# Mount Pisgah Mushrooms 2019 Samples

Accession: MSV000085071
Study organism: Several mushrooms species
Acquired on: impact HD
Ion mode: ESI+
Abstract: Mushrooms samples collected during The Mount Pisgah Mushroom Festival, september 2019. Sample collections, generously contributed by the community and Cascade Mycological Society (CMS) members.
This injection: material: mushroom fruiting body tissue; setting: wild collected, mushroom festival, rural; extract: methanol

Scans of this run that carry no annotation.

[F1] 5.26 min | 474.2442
strong (>30%): 415.2015
medium (5-30%): 178.0287 218.0261 220.0423 224.0368 264.0350 280.0663 282.0465 355.1773 416.2049

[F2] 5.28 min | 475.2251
strong (>30%): 415.2016 475.2247
medium (5-30%): 355.1781 416.2054

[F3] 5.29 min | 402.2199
strong (>30%): 124.0128 152.0106
medium (5-30%): 93.0402 95.0553 105.0406 107.0579 126.0292 135.0912 153.0135 154.0261

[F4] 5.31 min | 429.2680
strong (>30%): 86.0297 176.0494 220.0423 237.0700
medium (5-30%): 177.0515 192.0452 221.0458 238.0739
weak (<5%): 236.0742

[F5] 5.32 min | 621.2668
strong (>30%): 259.0533 302.9985 540.0038 577.3224
medium (5-30%): 260.0559 393.9615 477.9841 517.2997 558.0149 578.3257

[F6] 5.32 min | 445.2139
strong (>30%): 152.0108 164.0116 210.0212 254.0508 445.2141
medium (5-30%): 124.0133 192.0095 211.0244 255.0543 385.1903

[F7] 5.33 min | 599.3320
strong (>30%): 220.0425 264.0353 281.0626
medium (5-30%): 130.0243 176.0493 218.0268 237.0702 246.0234 265.0388 282.0661

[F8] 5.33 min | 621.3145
strong (>30%): 259.0537 577.3228
medium (5-30%): 260.0569 517.2997 540.0026 578.3262
weak (<5%): 236.0383 341.2340 477.2556 518.3034

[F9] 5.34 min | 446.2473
strong (>30%): 164.0116 210.0209 254.0502
medium (5-30%): 165.0147 182.0240 192.0091 211.0241 255.0532

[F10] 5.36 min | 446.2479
strong (>30%): 164.0119 210.0209 254.0500
medium (5-30%): 165.0150 182.0239 192.0089 211.0245 255.0534
weak (<5%): 136.0143 190.0295

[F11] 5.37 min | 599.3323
strong (>30%): 244.0782 264.0348 281.0627 331.1771 552.2914
medium (5-30%): 220.0425 245.0818 288.0703 467.1987 553.2950

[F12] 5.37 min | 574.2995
strong (>30%): 266.0872
medium (5-30%): 220.0788 267.0903

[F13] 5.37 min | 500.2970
strong (>30%): 178.0285 224.0374
medium (5-30%): 179.0328 196.0405 225.0425
weak (<5%): 135.0917 180.0429

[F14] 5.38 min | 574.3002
strong (>30%): 266.0876
medium (5-30%): 164.0114 220.0790 267.0909 381.1196
weak (<5%): 133.0755 528.2841

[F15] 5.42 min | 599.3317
strong (>30%): 178.0286 222.0218 281.0624
medium (5-30%): 130.0244 176.0126 179.0318 220.0425 237.0701 264.0358 282.0667

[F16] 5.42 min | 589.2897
strong (>30%): 130.0394 220.0780 337.1281 394.1531
medium (5-30%): 131.0428 164.0119 268.0293 338.1296 377.1254 395.1605

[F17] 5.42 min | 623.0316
strong (>30%): 259.0531 477.9855 540.0035 577.3229 623.0316
medium (5-30%): 260.0570 393.9626 455.9821 475.9875 558.0136

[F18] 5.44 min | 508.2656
strong (>30%): 107.0211 210.0209 316.0695
medium (5-30%): 164.0114 165.0322 211.0243 317.0730
weak (<5%): 123.0181 152.0107

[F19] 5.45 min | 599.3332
strong (>30%): 264.0352 282.0466
medium (5-30%): 135.0917 174.0336 218.0265 220.0424 222.0219 236.0380 281.0637 283.0495

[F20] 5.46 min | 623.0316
strong (>30%): 260.0377 540.0024 578.3058 623.0314
medium (5-30%): 261.0405 304.0308 477.9845 518.2834 558.0138 579.3112

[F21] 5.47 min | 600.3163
strong (>30%): 282.0468
medium (5-30%): 174.0332 218.0269 220.0424 236.0384 264.0352 283.0499
weak (<5%): 135.0915 176.0128 265.0388

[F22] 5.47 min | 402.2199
strong (>30%): 164.0118 210.0208
medium (5-30%): 136.0140 165.0147 182.0237 211.0241
weak (<5%): 81.0388

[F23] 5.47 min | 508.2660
strong (>30%): 107.0209 210.0207 316.0698
medium (5-30%): 123.0185 147.0202 152.0101 164.0123 165.0319 211.0242 317.0725

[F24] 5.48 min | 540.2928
strong (>30%): 282.0471
medium (5-30%): 107.0574 135.0924 174.0335 218.0273 220.0426 222.0574 264.0362 266.0480 283.0512

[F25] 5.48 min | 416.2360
strong (>30%): 164.0122 222.0579 224.0374
medium (5-30%): 81.0387 121.0743 152.0117 165.0144 206.0235 208.0771 225.0393

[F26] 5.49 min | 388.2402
strong (>30%): 168.0439 196.0407
medium (5-30%): 150.0313 178.0288 197.0441

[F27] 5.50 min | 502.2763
strong (>30%): 206.0624 252.0709
medium (5-30%): 178.0660 253.0745
weak (<5%): 207.0657

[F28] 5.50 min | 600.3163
strong (>30%): 220.0418 264.0352 282.0471
medium (5-30%): 166.0276 218.0281 236.0391 280.0683 281.0635 283.0491 351.1456

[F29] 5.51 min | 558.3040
strong (>30%): 240.0336
medium (5-30%): 194.0249 210.0202 222.0218 241.0382
weak (<5%): 88.0089 164.0117 196.0402

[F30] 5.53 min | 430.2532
strong (>30%): 176.0493 220.0426 238.0544
medium (5-30%): 152.0108 177.0528 192.0443 221.0468 236.0733 239.0575 369.2287

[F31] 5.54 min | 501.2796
strong (>30%): 206.0615 252.0705 441.2526 501.2782
medium (5-30%): 107.0576 152.0120 164.0132 253.0771 309.0975 442.2652

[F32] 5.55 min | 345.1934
strong (>30%): 285.1693 343.2126 345.1918
medium (5-30%): 93.0404 105.0421 119.0587 121.0742 133.0761 135.0923 283.1902

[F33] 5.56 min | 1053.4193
strong (>30%): 1053.4185
medium (5-30%): 745.2128 993.3878
weak (<5%): 173.1112 187.1278 536.2268 685.1912 746.2104 994.3984 1010.5522

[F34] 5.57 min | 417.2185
strong (>30%): 178.0284 224.0374
medium (5-30%): 150.0312 179.0319 196.0402 225.0407 357.1932 417.2166
weak (<5%): 358.1975

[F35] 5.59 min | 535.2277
strong (>30%): 227.0119 331.1757 475.2068 535.2266
medium (5-30%): 145.0524 205.0290 224.0370 245.0267 271.1516 332.1795

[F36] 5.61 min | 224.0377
strong (>30%): 123.0172 150.0308 178.0284
medium (5-30%): 95.0195 109.0012 124.0160 136.0144 151.0151
weak (<5%): 108.0168 179.0323

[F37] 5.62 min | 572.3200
strong (>30%): 210.0210 254.0500
medium (5-30%): 164.0117 211.0242 255.0532
weak (<5%): 135.0917 182.0233 192.0094

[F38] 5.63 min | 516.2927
strong (>30%): 220.0789 266.0874
medium (5-30%): 164.0116 221.0825 267.0912

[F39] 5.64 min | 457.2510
strong (>30%): 220.0795 266.0880
medium (5-30%): 135.0925 151.0154 152.0125 164.0114 220.0426 266.0500 267.0912 457.2512

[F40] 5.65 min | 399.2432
strong (>30%): 339.2184 399.2411
medium (5-30%): 210.0198 340.2236
weak (<5%): 88.0815 107.0572 121.0754 164.0092 271.1478 298.0023

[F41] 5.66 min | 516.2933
strong (>30%): 220.0790 266.0874
medium (5-30%): 152.0108 164.0118 206.0624 221.0832 267.0906 323.1117

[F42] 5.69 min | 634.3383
strong (>30%): 210.0205 316.0695
medium (5-30%): 107.0214 135.0920 152.0120 164.0125 165.0317 317.0725
weak (<5%): 107.0577 272.0769

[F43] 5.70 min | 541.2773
strong (>30%): 164.0112 224.0375 230.0620
medium (5-30%): 206.0256 220.0425 225.0408 247.0080 264.0362 281.0625 283.0310

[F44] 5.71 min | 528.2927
strong (>30%): 164.0118 210.0210
medium (5-30%): 166.0272 182.0238 211.0243
weak (<5%): 135.0919

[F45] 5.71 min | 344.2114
strong (>30%): 124.0131 152.0105
medium (5-30%): 81.0386 95.0554 121.0734 127.0124 152.9938 154.0249 155.0111 191.1592

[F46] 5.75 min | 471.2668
strong (>30%): 367.2511 411.2424 427.2749 428.2782 471.2661
medium (5-30%): 341.2351 368.2552 395.2473 396.2499 412.2462

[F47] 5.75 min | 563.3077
strong (>30%): 259.0537
medium (5-30%): 190.0296 192.0454 236.0381 244.0776 260.0571 288.0718 371.1140 519.3137 520.3190

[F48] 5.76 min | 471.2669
strong (>30%): 367.2505 395.2463 411.2421 427.2747 471.2661
medium (5-30%): 251.0318 368.2558 396.2481 412.2471 428.2794

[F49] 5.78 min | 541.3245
strong (>30%): 266.0871 281.0632
medium (5-30%): 130.0230 176.0487 218.0269 220.0432 220.0787 264.0353 267.0906
weak (<5%): 246.0225

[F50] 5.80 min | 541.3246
strong (>30%): 224.0376
medium (5-30%): 178.0283 220.0426 220.0791 225.0403 264.0350 266.0875 281.0635

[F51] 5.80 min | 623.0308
strong (>30%): 477.9828 540.0037 623.0323
medium (5-30%): 242.0649 393.9639 415.9663 455.9828 475.9898 541.0073 558.0142

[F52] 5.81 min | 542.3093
strong (>30%): 178.0286 224.0376
medium (5-30%): 225.0409
weak (<5%): 180.0441

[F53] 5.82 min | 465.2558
strong (>30%): 405.2323 465.2554
medium (5-30%): 341.2364 406.2336 407.2393
weak (<5%): 207.0116 223.0469 225.0231 299.0497 342.2367

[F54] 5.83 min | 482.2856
strong (>30%): 178.0289 224.0379
medium (5-30%): 180.0439 225.0412
weak (<5%): 150.0307

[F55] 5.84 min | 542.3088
strong (>30%): 178.0286 224.0376
medium (5-30%): 218.0267 220.0422 225.0402 264.0350 282.0468
weak (<5%): 179.0321 180.0433 196.0408

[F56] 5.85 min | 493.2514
strong (>30%): 174.9784 341.2339
medium (5-30%): 175.9820 342.2374 493.2505

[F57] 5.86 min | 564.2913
strong (>30%): 202.0276 246.0203 315.0719
medium (5-30%): 243.0099 247.0264 259.0525 316.0752 373.1270 437.1895 520.3005

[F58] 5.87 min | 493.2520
strong (>30%): 174.9788 300.0728 341.2332
medium (5-30%): 91.0245 175.9817 301.0772 342.2369 493.2486

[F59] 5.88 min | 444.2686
strong (>30%): 206.0620 252.0708
medium (5-30%): 164.0121 178.0649 207.0656 253.0741
weak (<5%): 224.0735

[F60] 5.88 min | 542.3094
strong (>30%): 178.0277 224.0373 282.0464
medium (5-30%): 206.0621 218.0271 220.0425 225.0416 264.0353 281.0612 351.1450

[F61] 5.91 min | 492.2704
strong (>30%): 300.0739
medium (5-30%): 91.0244 152.0106 254.0658 301.0771
weak (<5%): 173.9947 272.0775

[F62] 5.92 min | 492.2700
strong (>30%): 300.0736
medium (5-30%): 91.0242 152.0112 173.9947 254.0652 272.0775 301.0762 341.2370
weak (<5%): 131.0240 174.9791

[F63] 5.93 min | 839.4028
strong (>30%): 837.3868 839.4014
medium (5-30%): 331.1761 589.2061 629.2013 645.1940 719.3604 779.3795 780.3817 807.3749

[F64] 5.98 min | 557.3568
strong (>30%): 206.0618 365.1612
medium (5-30%): 220.0791 319.1535 366.1637
weak (<5%): 132.0762 164.0118 207.0646 367.1662

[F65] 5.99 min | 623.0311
strong (>30%): 477.9852 540.0037 558.0143 623.0311
medium (5-30%): 331.9432 393.9620 413.9704 415.9623 455.9823 475.9879

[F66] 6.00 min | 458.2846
strong (>30%): 220.0789 266.0873
medium (5-30%): 164.0117 221.0825 238.0910 267.0907
weak (<5%): 192.0818

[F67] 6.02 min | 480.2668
strong (>30%): 288.0701
medium (5-30%): 230.0607 244.0774 289.0730 331.1772 357.2313 436.2735
weak (<5%): 105.0418

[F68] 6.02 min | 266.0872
strong (>30%): 124.0131 164.0116 192.0817 220.0785
medium (5-30%): 121.0735 123.0176 136.0135 152.0104 178.0274 266.0874

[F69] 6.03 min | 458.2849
strong (>30%): 220.0790 266.0876
medium (5-30%): 152.0106 164.0119 192.0822 221.0822 238.0911 267.0909

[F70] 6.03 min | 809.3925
strong (>30%): 559.1921 809.3915
medium (5-30%): 477.1846 499.1709 531.1974 560.1984 749.3699 750.3743 769.3947
weak (<5%): 770.4037

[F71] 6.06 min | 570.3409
strong (>30%): 252.0711
medium (5-30%): 206.0623 253.0744

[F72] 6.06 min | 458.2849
strong (>30%): 220.0789 266.0875
medium (5-30%): 164.0112 221.0821 266.0523 267.0909
weak (<5%): 220.0430 238.0902

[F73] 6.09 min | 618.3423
strong (>30%): 300.0737 477.9851 540.0039
medium (5-30%): 301.0781 393.9623 413.9685 455.9824 475.9886 541.0087 558.0135

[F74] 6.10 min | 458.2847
strong (>30%): 220.0784 266.0872
medium (5-30%): 164.0120 192.0824 220.0434 221.0813 238.0910 266.0515 267.0905

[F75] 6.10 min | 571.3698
strong (>30%): 220.0795 252.0712 379.1763
medium (5-30%): 206.0625 253.0747 277.0144 333.1703 336.0874 380.1788 528.2897

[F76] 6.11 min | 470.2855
strong (>30%): 164.0118 210.0210
medium (5-30%): 182.0246 211.0248 280.0681
weak (<5%): 95.0566 166.0277 212.0342

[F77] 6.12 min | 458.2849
strong (>30%): 220.0787 266.0873
medium (5-30%): 164.0110 220.0421 266.0515 267.0894
weak (<5%): 221.0818

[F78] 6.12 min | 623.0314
strong (>30%): 540.0024 623.0314
medium (5-30%): 331.9427 393.9642 413.9699 415.9642 455.9799 475.9903 477.9838 558.0142

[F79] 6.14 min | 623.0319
strong (>30%): 477.9851 540.0038 623.0317
medium (5-30%): 393.9647 413.9717 415.9636 455.9829 475.9907 541.0093 558.0152

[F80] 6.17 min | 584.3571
strong (>30%): 266.0874
medium (5-30%): 220.0789 267.0909

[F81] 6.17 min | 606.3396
strong (>30%): 244.0780 288.0709 562.3486
medium (5-30%): 231.0705 245.0812 289.0740 341.2339 477.2547 563.3506 606.3395

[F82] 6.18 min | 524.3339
strong (>30%): 266.0871
medium (5-30%): 135.0924 164.0134 220.0789 221.0831 267.0915
weak (<5%): 107.0567 222.0946

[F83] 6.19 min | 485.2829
strong (>30%): 425.2591 485.2822
medium (5-30%): 224.0377 426.2628

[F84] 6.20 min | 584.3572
strong (>30%): 266.0874
medium (5-30%): 105.0419 122.0696 220.0788 267.0905

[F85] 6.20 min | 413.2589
strong (>30%): 353.2359 413.2574
medium (5-30%): 178.0283 222.0572 224.0376 354.2366
weak (<5%): 105.0413 107.0586 119.0564 121.0742

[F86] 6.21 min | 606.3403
strong (>30%): 145.0524 244.0799 288.0710
medium (5-30%): 81.0378 289.0723 413.1666 477.2532 562.3483 563.3474 603.4475

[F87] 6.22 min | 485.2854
strong (>30%): 178.0285 224.0377
medium (5-30%): 225.0407 485.2838
weak (<5%): 179.0317 196.0404 425.2579

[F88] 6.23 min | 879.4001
strong (>30%): 879.3983
medium (5-30%): 627.1849 629.2034 630.2042 687.2040 819.3779 820.3840
weak (<5%): 437.0031 688.2186 877.4568

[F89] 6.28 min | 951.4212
strong (>30%): 951.4207
medium (5-30%): 643.2128 701.2195 891.3994 892.4028 948.5096 949.5099
weak (<5%): 583.1931 702.2195 947.5000

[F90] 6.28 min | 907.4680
strong (>30%): 907.4669
medium (5-30%): 597.2419 657.2668 658.2744 659.2812 847.4464 848.4485 889.4518
weak (<5%): 331.1748 890.4614

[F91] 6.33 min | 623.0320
strong (>30%): 540.0017 623.0322
medium (5-30%): 393.9640 413.9694 415.9626 455.9824 475.9897 477.9853 541.0034 558.0161

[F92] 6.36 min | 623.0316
strong (>30%): 477.9855 540.0031 623.0315
medium (5-30%): 331.9435 393.9628 413.9669 415.9659 455.9821 475.9889 558.0156

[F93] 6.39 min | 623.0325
strong (>30%): 477.9837 540.0039 558.0142 623.0316
medium (5-30%): 331.9427 393.9613 413.9699 415.9635 455.9807 475.9884

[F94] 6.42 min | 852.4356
strong (>30%): 258.0229 273.1678 425.1877 450.2171 508.2274 509.2306 852.4311
medium (5-30%): 174.9787 410.0405 660.2447

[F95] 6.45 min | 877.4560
strong (>30%): 133.0771 147.0938 177.1434 187.1287 191.1580 319.0312 530.2100 817.4294 818.4291 875.4500

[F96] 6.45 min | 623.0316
strong (>30%): 477.9834 540.0042 623.0312
medium (5-30%): 393.9619 413.9688 415.9655 455.9806 475.9876 541.0071 558.0142

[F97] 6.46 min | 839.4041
strong (>30%): 331.1767 339.0009 495.1943 647.2100 648.2137 839.4042
medium (5-30%): 332.1797 483.1941 496.1975 531.1967

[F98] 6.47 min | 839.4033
strong (>30%): 331.1776 339.0005 495.1939 647.2101 648.2139 839.4032
medium (5-30%): 332.1783 340.0056 483.1962 496.1989

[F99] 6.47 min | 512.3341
strong (>30%): 252.0705
medium (5-30%): 178.0663 206.0613 253.0739
weak (<5%): 164.0103 207.0679 256.2475

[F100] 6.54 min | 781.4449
strong (>30%): 184.0541 589.2528 590.2587 781.4481
medium (5-30%): 245.0382 379.0484 397.0553 571.2373 764.4337 779.4410
